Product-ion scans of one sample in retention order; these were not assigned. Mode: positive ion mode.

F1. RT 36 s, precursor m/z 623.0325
<pre>
    177.013,2083
    289.945,1371
    331.955,1703
    351.962,1202
    393.968,3059
    413.973,1451
    455.984,2335
    457.980,1291
    475.992,3149
    477.993,4013
    540.006,9209
    541.009,1542
    558.019,3153
    623.034,10000
</pre>

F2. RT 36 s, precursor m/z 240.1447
<pre>
    97.027,4890
    104.099,3406
    114.060,5356
    127.038,4395
    128.043,3352
    128.087,3435
    128.106,4368
    140.070,2886
    144.103,4753
    145.047,4231
    166.030,2830
    182.093,3489
    194.074,2500
    196.101,10000
</pre>

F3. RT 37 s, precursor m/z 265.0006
<pre>
    109.078,455
    110.084,944
    138.056,1526
    144.067,475
    174.969,414
    187.995,6685
    188.997,963
    189.993,10000
    190.996,718
    216.995,2812
    218.996,5825
    219.991,491
    263.000,1775
    265.001,3311
</pre>

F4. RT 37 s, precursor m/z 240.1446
<pre>
    109.027,3999
    111.089,3254
    121.073,4407
    127.040,4543
    128.044,4712
    128.107,4983
    145.058,3796
    146.100,3289
    163.061,4780
    164.063,3560
    176.073,3491
    181.109,3491
    192.103,3457
    196.093,10000
</pre>

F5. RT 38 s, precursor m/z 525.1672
<pre>
    169.990,641
    174.039,1445
    176.063,481
    177.020,505
    245.018,552
    245.101,10000
    246.110,869
    258.108,1349
    267.070,434
    303.051,783
    303.130,3000
    304.070,591
    304.141,701
    306.079,598
</pre>

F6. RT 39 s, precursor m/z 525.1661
<pre>
    164.921,336
    174.041,529
    177.001,362
    177.015,408
    245.101,10000
    246.102,1158
    258.115,1078
    259.109,334
    302.031,483
    302.101,627
    303.052,670
    303.136,2162
    306.073,382
    306.097,374
</pre>

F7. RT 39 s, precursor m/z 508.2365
<pre>
    169.986,580
    177.013,331
    206.100,314
    225.078,339
    245.062,722
    245.098,3496
    246.089,663
    268.970,575
    284.986,1257
    286.045,535
    286.126,10000
    286.979,538
    287.069,363
    287.125,967
</pre>

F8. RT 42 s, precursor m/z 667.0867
<pre>
    221.005,1022
    245.096,1204
    477.984,463
    540.014,1008
    621.884,381
    622.030,10000
    623.023,659
    623.056,561
    624.017,321
</pre>

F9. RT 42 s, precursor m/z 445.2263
<pre>
    97.031,864
    109.032,1110
    127.038,4426
    128.044,503
    144.987,487
    145.050,6182
    163.016,689
    163.062,10000
    164.062,1067
    224.102,531
    225.091,471
    226.056,700
    245.102,3567
    251.069,782
</pre>

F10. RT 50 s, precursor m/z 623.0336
<pre>
    331.954,1253
    351.961,1028
    353.956,802
    393.972,2283
    395.966,562
    413.974,1495
    415.973,1689
    455.988,1927
    475.995,1968
    477.987,3943
    540.005,10000
    541.010,1322
    558.017,3068
    623.031,9004
</pre>

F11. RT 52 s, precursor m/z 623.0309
<pre>
    289.945,770
    331.953,1285
    351.962,1243
    393.969,2571
    413.978,1691
    415.972,1815
    455.989,2362
    457.987,730
    475.994,2505
    477.991,3879
    540.006,10000
    541.010,1284
    558.016,3933
    623.032,8546
</pre>

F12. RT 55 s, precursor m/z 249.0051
<pre>
    100.039,966
    114.054,500
    120.078,349
    174.963,558
    186.991,583
    187.996,5273
    188.974,339
    189.000,589
    189.128,342
    189.993,5742
    190.999,403
    221.985,542
    247.010,4158
    249.006,10000
</pre>

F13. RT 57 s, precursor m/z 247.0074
<pre>
    100.039,710
    109.078,1075
    130.069,957
    138.126,474
    142.089,854
    172.966,1246
    186.984,1467
    187.961,1143
    187.993,7505
    188.952,566
    188.988,1971
    189.994,6704
    219.986,1065
    247.006,10000
</pre>

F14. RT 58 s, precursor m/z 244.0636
<pre>
    100.090,1272
    107.998,1742
    108.013,1533
    113.051,1411
    114.035,1969
    126.021,3694
    136.051,1272
    139.051,2213
    142.028,1672
    152.053,1464
    184.103,1794
    187.061,1202
    187.992,10000
    225.062,1464
</pre>

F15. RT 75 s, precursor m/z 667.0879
<pre>
    156.077,455
    171.084,621
    288.019,1094
    304.129,430
    539.973,455
    540.004,504
    558.030,553
    622.031,10000
    623.034,1033
</pre>

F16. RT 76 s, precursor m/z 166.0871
<pre>
    95.056,915
    103.024,806
    103.056,8496
    104.058,1054
    120.081,10000
    121.084,1814
    133.034,535
</pre>

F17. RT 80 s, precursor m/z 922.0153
<pre>
    247.103,390
    266.134,390
    287.133,697
    302.059,494
    303.135,364
    309.119,504
    369.142,349
    429.197,349
    526.143,484
    640.110,349
    737.190,385
    922.018,10000
</pre>

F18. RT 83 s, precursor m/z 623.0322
<pre>
    289.943,872
    290.925,534
    331.954,1199
    351.962,1071
    393.971,2572
    413.974,1761
    415.973,1390
    455.988,1772
    475.995,2190
    477.990,3421
    540.007,10000
    541.009,1224
    558.018,3412
    623.031,9024
</pre>

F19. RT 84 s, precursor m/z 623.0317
<pre>
    289.940,712
    331.954,1306
    351.963,793
    393.969,2345
    413.979,1128
    415.975,1328
    455.989,1935
    457.980,730
    475.993,2454
    477.988,3730
    540.006,10000
    541.012,1413
    558.015,2924
    623.033,9194
</pre>

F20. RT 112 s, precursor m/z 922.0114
<pre>
    131.087,368
    301.144,550
    338.074,374
    339.121,379
    440.041,390
    462.055,379
    922.015,10000
</pre>

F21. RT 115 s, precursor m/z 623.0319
<pre>
    289.942,779
    331.952,1123
    351.958,1033
    393.970,2648
    413.977,1416
    415.971,1484
    455.987,2423
    457.983,658
    475.994,2867
    477.991,4213
    540.006,10000
    541.010,1132
    558.018,3534
    623.032,8195
</pre>

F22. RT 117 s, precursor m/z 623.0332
<pre>
    290.927,601
    331.952,874
    351.958,970
    393.968,2101
    413.976,1321
    415.973,1549
    455.987,1786
    457.980,645
    475.991,2443
    477.987,4005
    540.007,10000
    541.011,1327
    558.016,3504
    623.031,9210
</pre>

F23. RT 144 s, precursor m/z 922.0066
<pre>
    126.054,454
    251.074,442
    296.085,417
    302.153,423
    473.245,423
    477.137,484
    553.076,442
    670.290,503
    790.024,435
    922.015,10000
</pre>

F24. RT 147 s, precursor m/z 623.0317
<pre>
    289.947,923
    331.953,1655
    351.958,951
    393.970,2463
    413.979,2050
    415.967,1583
    455.989,2073
    457.980,861
    475.994,2666
    477.990,3771
    540.006,10000
    541.011,1291
    558.016,3549
    623.033,9010
</pre>

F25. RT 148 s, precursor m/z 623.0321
<pre>
    289.945,816
    331.953,1211
    351.958,951
    393.969,2230
    413.978,1593
    415.972,1275
    455.986,2266
    457.982,648
    475.994,2566
    477.989,3933
    540.005,10000
    541.008,1140
    558.017,3822
    623.032,8922
</pre>

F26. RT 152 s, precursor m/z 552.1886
<pre>
    274.029,300
    274.106,10000
    275.116,1425
    276.128,325
    301.070,1787
    302.075,586
</pre>

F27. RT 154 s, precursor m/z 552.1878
<pre>
    274.105,10000
    275.112,1370
    301.019,377
    301.076,2057
</pre>

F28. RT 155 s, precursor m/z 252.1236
<pre>
    97.082,542
    100.076,8730
    101.085,486
    107.051,10000
    108.051,1704
    129.066,535
    138.137,634
    152.077,824
    187.070,500
</pre>

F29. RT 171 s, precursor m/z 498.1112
<pre>
    116.072,566
    126.027,723
    151.080,590
    169.091,454
    192.060,465
    196.066,458
    197.082,10000
    198.084,1465
    234.081,1021
    247.135,407
    261.114,600
    275.131,634
    277.041,3381
    278.043,821
</pre>

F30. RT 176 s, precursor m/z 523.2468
<pre>
    246.149,426
    258.150,612
    336.230,525
    352.228,906
    354.240,10000
    355.245,2520
    356.249,411
    380.223,433
    398.230,1748
    399.236,431
    505.221,302
    507.247,307
    523.245,4858
</pre>

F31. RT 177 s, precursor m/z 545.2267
<pre>
    126.025,1892
    183.115,1038
    208.074,1278
    211.113,1370
    335.208,1547
    337.223,1603
    349.225,1991
    354.242,1539
    376.218,1165
    401.219,1688
    402.203,1116
    420.218,4951
    527.215,1476
    545.228,10000
</pre>

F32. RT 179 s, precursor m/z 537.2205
<pre>
    152.059,880
    184.068,848
    187.067,880
    245.106,1158
    258.095,1760
    353.119,1229
    353.155,967
    353.197,1967
    368.157,1134
    368.221,10000
    369.210,1055
    412.209,1959
    535.298,1102
    537.222,4099
</pre>

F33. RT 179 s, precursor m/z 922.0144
<pre>
    125.063,463
    140.089,490
    180.040,490
    220.056,477
    301.124,551
    329.104,987
    367.213,477
    381.871,483
    385.238,477
    440.141,651
    447.136,497
    450.141,591
    462.116,611
    922.013,10000
</pre>

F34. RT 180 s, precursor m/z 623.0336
<pre>
    289.943,718
    331.953,1493
    351.955,840
    393.969,2516
    413.976,1329
    415.973,1531
    455.985,1895
    457.984,813
    475.991,2134
    477.987,3971
    540.007,10000
    541.013,1186
    558.015,3184
    623.034,8353
</pre>

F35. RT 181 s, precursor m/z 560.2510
<pre>
    126.024,2544
    154.087,1027
    208.067,2761
    218.052,2722
    236.059,10000
    237.053,1265
    271.174,1377
    317.189,1124
    337.187,1005
    353.201,1793
    399.221,1526
    464.203,1995
    506.206,989
    525.223,1183
</pre>

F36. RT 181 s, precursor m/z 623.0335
<pre>
    289.943,650
    331.955,1147
    351.964,1131
    393.971,2857
    395.964,748
    413.976,1442
    415.975,1728
    455.990,2251
    475.995,2613
    477.990,4887
    540.007,10000
    541.008,1306
    558.016,3337
    623.031,9312
</pre>

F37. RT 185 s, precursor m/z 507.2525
<pre>
    229.116,444
    230.153,404
    248.084,499
    312.128,412
    320.226,532
    336.204,419
    338.248,10000
    339.254,2644
    364.228,572
    381.255,550
    382.240,674
    383.243,565
    489.217,721
    507.251,5083
</pre>

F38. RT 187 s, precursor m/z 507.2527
<pre>
    187.056,555
    211.116,555
    239.133,654
    242.165,606
    275.180,606
    295.166,875
    338.187,941
    338.246,10000
    339.203,564
    339.247,2158
    340.262,1439
    382.235,978
    489.221,701
    507.252,5405
</pre>

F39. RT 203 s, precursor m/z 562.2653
<pre>
    109.099,1194
    126.022,2996
    208.066,5112
    218.046,1541
    236.025,1256
    236.057,10000
    243.140,2296
    337.220,1943
    347.196,1077
    365.213,1176
    474.228,1071
    490.226,2129
    508.227,1522
    526.250,1423
</pre>

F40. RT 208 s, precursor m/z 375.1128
<pre>
    149.096,787
    162.050,1038
    165.094,6260
    186.103,782
    189.096,1207
    189.122,951
    203.136,1084
    208.060,6187
    213.127,1181
    217.125,1871
    231.138,2454
    245.049,10000
    246.048,1038
    259.129,2271
</pre>

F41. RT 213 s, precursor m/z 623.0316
<pre>
    289.942,769
    331.953,1101
    351.961,921
    393.970,2172
    413.977,1381
    415.972,1289
    455.988,1957
    457.983,727
    475.995,2016
    477.989,3716
    540.006,10000
    541.007,1273
    558.018,3232
    623.032,9252
</pre>

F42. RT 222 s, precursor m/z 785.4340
<pre>
    319.242,373
    337.252,2064
    338.255,555
    462.266,10000
    463.269,3342
    464.267,983
    480.276,3184
    481.279,1013
    484.237,1166
    485.241,537
    498.286,1467
    499.290,484
    516.298,411
    538.275,443
</pre>

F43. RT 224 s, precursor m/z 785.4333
<pre>
    319.241,408
    337.251,1979
    338.256,498
    462.266,10000
    463.269,3079
    464.267,1001
    480.277,3293
    481.279,989
    484.236,1276
    485.240,487
    498.286,1399
    499.290,475
    516.297,409
    538.271,383
</pre>

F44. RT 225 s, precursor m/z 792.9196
<pre>
    319.241,401
    337.251,1912
    338.255,404
    462.267,10000
    463.268,2942
    464.268,858
    480.277,3164
    481.278,1027
    498.286,1331
    499.292,390
    500.214,1525
    501.216,434
    518.227,474
    554.243,600
</pre>

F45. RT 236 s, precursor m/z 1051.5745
<pre>
    462.267,10000
    463.275,2622
    480.279,9180
    481.279,3047
    482.278,912
    498.288,8862
    499.288,2883
    500.294,1293
    516.298,6802
    517.299,2104
    538.281,5181
    539.286,1294
    1031.587,2186
    1032.595,1313
</pre>

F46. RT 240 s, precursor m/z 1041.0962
<pre>
    462.266,9146
    463.271,2825
    480.276,8677
    481.280,3025
    498.287,10000
    499.290,2871
    500.292,1277
    516.297,7056
    517.303,2295
    538.279,7529
    539.285,1974
    1031.592,5122
    1032.598,3394
    1033.590,1487
</pre>

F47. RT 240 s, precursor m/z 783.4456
<pre>
    337.252,1792
    413.267,464
    462.266,10000
    463.271,3218
    464.269,822
    480.276,4214
    481.279,1304
    498.289,2588
    499.291,834
    502.259,601
    516.298,1389
    520.267,1033
    538.280,5786
    539.284,1486
</pre>

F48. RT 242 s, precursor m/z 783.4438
<pre>
    319.241,425
    337.253,1639
    462.265,10000
    463.270,2927
    464.271,856
    480.277,4573
    481.282,1398
    498.286,2776
    499.290,990
    502.259,635
    516.298,1342
    520.271,1268
    538.281,5049
    539.285,1490
</pre>

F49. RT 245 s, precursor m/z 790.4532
<pre>
    337.253,2097
    338.254,495
    462.267,10000
    463.271,2854
    464.266,684
    480.276,3582
    481.279,1039
    482.276,489
    498.287,2742
    499.284,585
    500.215,409
    516.295,1021
    517.295,372
    538.281,1074
</pre>

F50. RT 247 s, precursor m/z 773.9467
<pre>
    337.252,1649
    338.255,419
    462.266,10000
    463.270,2942
    464.268,949
    480.277,4600
    481.280,1449
    482.280,411
    498.286,2678
    499.290,903
    516.298,1132
    517.304,326
</pre>

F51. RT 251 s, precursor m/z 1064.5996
<pre>
    337.252,1641
    462.266,10000
    463.271,3682
    464.265,589
    480.276,5010
    481.283,1624
    482.277,622
    498.288,4062
    499.297,1285
    500.289,391
    516.297,1469
    517.305,508
    538.282,1444
    539.284,406
</pre>

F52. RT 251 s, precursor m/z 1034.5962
<pre>
    337.252,1270
    338.255,359
    462.266,10000
    463.270,3220
    464.268,953
    480.276,5117
    481.281,1669
    482.278,552
    498.287,3228
    499.291,985
    516.297,1162
    517.301,383
    1031.594,556
    1032.597,397
</pre>

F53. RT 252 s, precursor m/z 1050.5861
<pre>
    462.266,7739
    463.267,2247
    480.277,8477
    481.279,2725
    482.278,981
    498.288,10000
    499.291,2986
    516.297,7310
    517.301,1907
    538.280,3921
    539.284,1196
    970.627,1062
    1031.597,2008
    1032.599,1099
</pre>

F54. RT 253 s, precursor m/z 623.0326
<pre>
    289.940,688
    331.954,1108
    351.962,1027
    393.970,2233
    413.978,1549
    415.972,1467
    455.988,2249
    475.994,2396
    477.990,3809
    478.986,541
    540.006,10000
    541.009,1261
    558.018,3567
    623.031,9537
</pre>

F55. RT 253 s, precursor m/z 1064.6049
<pre>
    337.251,1267
    401.305,544
    419.313,694
    462.266,10000
    463.269,3044
    464.267,907
    480.277,5610
    481.279,1731
    482.278,549
    498.289,4316
    499.290,1370
    516.299,2120
    517.300,776
    538.281,538
</pre>

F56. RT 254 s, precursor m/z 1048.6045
<pre>
    462.267,8638
    463.270,2427
    464.272,591
    480.277,9263
    481.280,2578
    482.277,793
    498.287,10000
    499.290,3149
    500.289,900
    516.298,9502
    517.303,2478
    518.302,639
    970.630,3113
    971.636,1958
</pre>

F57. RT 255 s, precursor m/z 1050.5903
<pre>
    337.253,1293
    401.304,1388
    419.314,1146
    433.327,1061
    462.266,10000
    463.268,3311
    464.271,1072
    476.281,1472
    480.277,5430
    481.277,2148
    494.292,1048
    498.287,4822
    499.290,1621
    516.300,2040
</pre>

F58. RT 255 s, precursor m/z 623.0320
<pre>
    289.943,752
    291.938,541
    331.954,1273
    351.960,854
    393.971,2092
    413.976,1465
    415.972,1373
    455.987,1829
    475.994,2294
    477.988,3775
    540.006,10000
    541.010,1172
    558.018,3118
    623.033,9351
</pre>

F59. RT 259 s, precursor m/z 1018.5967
<pre>
    337.251,711
    462.266,4558
    463.270,1458
    464.281,10000
    465.284,3113
    466.284,859
    480.277,1934
    481.281,624
    482.291,1666
    483.290,551
    498.285,1158
    500.299,481
    516.296,382
    522.287,648
</pre>

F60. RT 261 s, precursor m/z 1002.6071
<pre>
    464.282,10000
    465.285,3230
    466.283,936
    482.292,1475
    483.295,493
    500.302,348
</pre>

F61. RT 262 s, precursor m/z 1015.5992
<pre>
    337.252,895
    462.266,5908
    463.267,1761
    464.281,10000
    465.284,3179
    466.283,828
    480.277,2556
    481.280,828
    482.290,1805
    483.296,510
    498.288,1575
    500.298,520
    516.300,546
    522.285,1016
</pre>

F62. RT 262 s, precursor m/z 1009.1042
<pre>
    462.266,1215
    464.281,10000
    465.285,3359
    466.283,1025
    480.278,1235
    482.292,4626
    483.293,1412
    498.288,1254
    500.303,2087
    501.308,686
    516.298,693
    522.286,2927
    523.290,859
    999.607,1004
</pre>

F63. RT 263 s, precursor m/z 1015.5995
<pre>
    337.251,826
    462.267,5537
    463.271,1830
    464.281,10000
    465.285,3022
    466.282,777
    480.277,2568
    481.280,771
    482.291,1858
    483.294,566
    498.287,1427
    500.302,564
    516.299,494
    522.285,1020
</pre>

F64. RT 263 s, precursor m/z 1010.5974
<pre>
    462.267,1897
    464.282,10000
    465.285,2883
    466.280,831
    480.278,1538
    482.293,4585
    483.295,1379
    498.288,1796
    500.303,1859
    516.299,898
    522.286,2983
    523.289,921
    999.606,948
    1000.603,497
</pre>

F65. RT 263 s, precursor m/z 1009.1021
<pre>
    462.267,1449
    464.281,10000
    465.285,3337
    466.285,1118
    480.279,1214
    482.292,4634
    483.294,1520
    498.288,1393
    500.304,2032
    516.298,789
    522.284,3401
    523.288,1016
    999.606,900
    1000.604,576
</pre>

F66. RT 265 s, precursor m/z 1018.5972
<pre>
    462.267,1379
    464.282,10000
    465.284,3198
    466.282,923
    480.277,1263
    482.293,5347
    483.290,1946
    484.289,575
    498.287,1498
    500.303,2515
    501.303,804
    516.298,644
    522.288,569
    938.640,648
</pre>

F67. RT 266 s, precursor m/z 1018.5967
<pre>
    462.267,789
    464.281,10000
    465.284,3083
    466.284,902
    480.276,366
    482.292,2305
    483.295,745
    500.303,2258
    501.305,659
</pre>

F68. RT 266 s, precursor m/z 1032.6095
<pre>
    417.333,354
    464.282,9326
    465.285,2976
    466.285,787
    482.293,5625
    483.293,1755
    484.293,487
    500.303,10000
    501.306,2964
    502.304,853
    952.658,1926
    953.659,1107
    954.663,524
    1032.612,491
</pre>

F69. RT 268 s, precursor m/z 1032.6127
<pre>
    399.325,444
    417.335,587
    464.282,10000
    465.285,3035
    466.283,817
    482.292,2595
    483.295,770
    500.302,2700
    501.306,787
    952.657,320
</pre>

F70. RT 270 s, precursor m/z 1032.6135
<pre>
    399.324,779
    417.334,554
    464.282,10000
    465.285,3003
    466.279,932
    479.282,483
    480.282,301
    482.293,2408
    483.292,715
    497.293,628
    498.292,316
    500.303,1896
    501.308,517
</pre>

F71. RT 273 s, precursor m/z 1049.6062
<pre>
    399.324,7344
    401.306,2379
    417.335,7588
    462.266,10000
    463.271,3052
    464.280,8975
    465.281,3176
    479.282,8394
    480.280,6606
    481.280,2554
    482.289,3057
    497.292,9023
    498.292,5796
    500.299,2429
</pre>

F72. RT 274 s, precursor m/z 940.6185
<pre>
    319.241,338
    337.252,2241
    338.255,548
    354.278,10000
    355.281,2734
    356.286,321
    372.288,8013
    373.292,2144
    390.299,2930
    391.302,808
    408.309,6470
    409.313,1716
    497.293,313
    860.663,391
</pre>

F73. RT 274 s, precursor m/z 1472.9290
<pre>
    354.278,808
    372.290,1523
    390.299,1417
    408.310,8335
    409.313,2070
    842.657,536
    860.665,3545
    861.667,1952
    862.671,654
    922.610,675
    940.621,10000
    941.623,5933
    942.625,2012
    943.624,550
</pre>

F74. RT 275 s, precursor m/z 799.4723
<pre>
    381.315,1573
    399.324,8369
    400.328,2705
    417.335,8423
    418.339,2542
    461.272,511
    479.281,6006
    480.286,1727
    481.285,688
    497.292,10000
    498.295,2991
    499.294,966
    515.307,994
    533.316,774
</pre>

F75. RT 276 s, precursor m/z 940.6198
<pre>
    319.243,379
    337.252,1865
    338.255,535
    354.278,10000
    355.280,2306
    356.281,322
    372.289,7734
    373.292,1967
    390.299,2534
    391.303,602
    399.324,356
    408.309,5659
    409.314,1448
</pre>

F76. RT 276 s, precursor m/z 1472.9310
<pre>
    354.278,895
    372.290,1725
    390.302,1698
    391.298,620
    408.309,10000
    409.312,1862
    497.296,704
    860.667,3066
    861.668,1753
    862.652,587
    940.620,7427
    941.627,4658
    942.625,1589
    943.622,670
</pre>

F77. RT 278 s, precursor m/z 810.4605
<pre>
    381.314,2094
    399.325,8486
    400.330,2310
    417.335,8594
    418.339,2144
    457.328,3711
    470.382,2654
    475.338,10000
    476.343,2781
    479.283,5967
    480.287,1971
    497.292,9526
    498.295,2778
    555.296,4258
</pre>

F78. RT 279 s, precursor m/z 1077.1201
<pre>
    399.323,2874
    417.335,4731
    470.380,2220
    475.339,2703
    479.281,4189
    497.291,10000
    498.296,3372
    515.304,2661
    533.313,3247
    546.390,2372
    550.341,3560
    555.297,4302
    985.670,2898
    1007.648,2866
</pre>

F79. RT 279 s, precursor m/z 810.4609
<pre>
    381.311,1692
    399.324,7817
    400.327,2705
    417.334,7476
    418.337,2203
    457.328,3921
    470.385,2045
    475.338,10000
    476.341,3218
    479.281,6118
    480.290,1920
    497.293,7993
    498.297,3088
    555.294,3950
</pre>

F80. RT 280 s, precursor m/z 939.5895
<pre>
    353.246,3286
    354.280,3923
    371.259,1781
    372.289,2617
    381.314,2267
    399.323,10000
    400.328,2800
    408.309,1852
    417.336,7905
    418.339,2144
    479.282,5811
    480.287,1377
    497.291,4856
    498.296,1655
</pre>

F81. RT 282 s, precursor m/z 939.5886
<pre>
    353.247,2615
    354.278,5264
    371.259,2822
    372.286,5259
    381.315,2468
    389.267,1775
    399.325,10000
    400.328,3340
    408.310,2454
    417.334,7358
    418.336,2053
    479.277,5156
    480.286,1791
    497.292,5918
</pre>

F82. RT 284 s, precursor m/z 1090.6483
<pre>
    439.320,1310
    457.328,5371
    458.331,1709
    475.338,10000
    476.344,3433
    497.288,1389
    502.300,1788
    504.314,7412
    505.318,2377
    522.325,4751
    523.325,1671
    540.332,2083
    555.295,5371
    556.303,2263
</pre>

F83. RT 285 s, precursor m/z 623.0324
<pre>
    289.942,758
    331.953,1275
    351.961,954
    393.971,2400
    413.975,1634
    415.972,1408
    455.987,2165
    457.985,687
    475.995,2526
    477.991,3984
    540.005,10000
    541.008,1198
    558.016,3888
    623.031,9241
</pre>

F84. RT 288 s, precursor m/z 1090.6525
<pre>
    457.327,3291
    475.339,6655
    476.343,2238
    497.291,1078
    502.300,1223
    504.313,10000
    505.315,2756
    522.324,6973
    523.328,2113
    540.335,2925
    541.338,1176
    555.294,3281
    556.302,1404
    558.348,1343
</pre>

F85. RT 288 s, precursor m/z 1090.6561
<pre>
    457.330,2825
    475.339,5195
    476.344,1897
    502.297,922
    504.313,10000
    505.315,3467
    506.317,1077
    522.323,7041
    523.328,2238
    540.335,2756
    541.338,940
    555.297,2578
    556.299,997
    558.345,1279
</pre>

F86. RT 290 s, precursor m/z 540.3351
<pre>
    126.021,3733
    145.100,7642
    148.004,4604
    159.121,3398
    173.134,3938
    184.074,3887
    213.164,5171
    227.183,3855
    250.112,3682
    379.297,9512
    417.337,3398
    459.310,3618
    504.309,10000
    505.314,4990
</pre>

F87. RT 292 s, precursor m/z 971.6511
<pre>
    367.301,1552
    381.315,3457
    385.308,6953
    386.312,1339
    399.325,9761
    400.328,2556
    403.320,5791
    404.321,1799
    417.335,10000
    418.336,2201
    479.283,5718
    480.280,1669
    497.291,7725
    498.295,2271
</pre>

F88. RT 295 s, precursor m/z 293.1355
<pre>
    164.078,956
    165.095,660
    173.084,635
    177.125,594
    178.023,1129
    218.063,676
    233.086,1121
    236.070,1814
    237.082,594
    237.121,660
    251.088,3142
    252.088,816
    277.136,635
    293.136,10000
</pre>

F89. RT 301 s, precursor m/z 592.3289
<pre>
    148.005,9551
    184.072,3108
    281.133,3506
    333.167,1622
    441.329,2014
    538.292,10000
    539.312,2195
    540.297,1661
    556.300,3240
    557.302,2076
    558.287,1792
    560.401,1571
    576.239,1532
    592.333,1781
</pre>

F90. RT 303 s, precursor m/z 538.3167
<pre>
    126.022,2705
    148.004,5684
    184.073,10000
    236.061,1661
    281.134,2347
    359.232,1307
    395.253,2974
    413.266,2418
    439.310,1891
    457.331,5981
    458.329,1906
    484.249,3362
    502.268,3220
    520.276,1792
</pre>

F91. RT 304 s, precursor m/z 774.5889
<pre>
    199.148,371
    281.234,376
    307.243,2196
    308.247,495
    325.177,461
    325.251,10000
    326.255,2666
    327.259,398
    343.262,7217
    344.265,1768
    361.272,988
    362.265,375
    396.309,2908
    397.304,517
</pre>

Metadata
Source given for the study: animalia
Instrument: maXis
Preparation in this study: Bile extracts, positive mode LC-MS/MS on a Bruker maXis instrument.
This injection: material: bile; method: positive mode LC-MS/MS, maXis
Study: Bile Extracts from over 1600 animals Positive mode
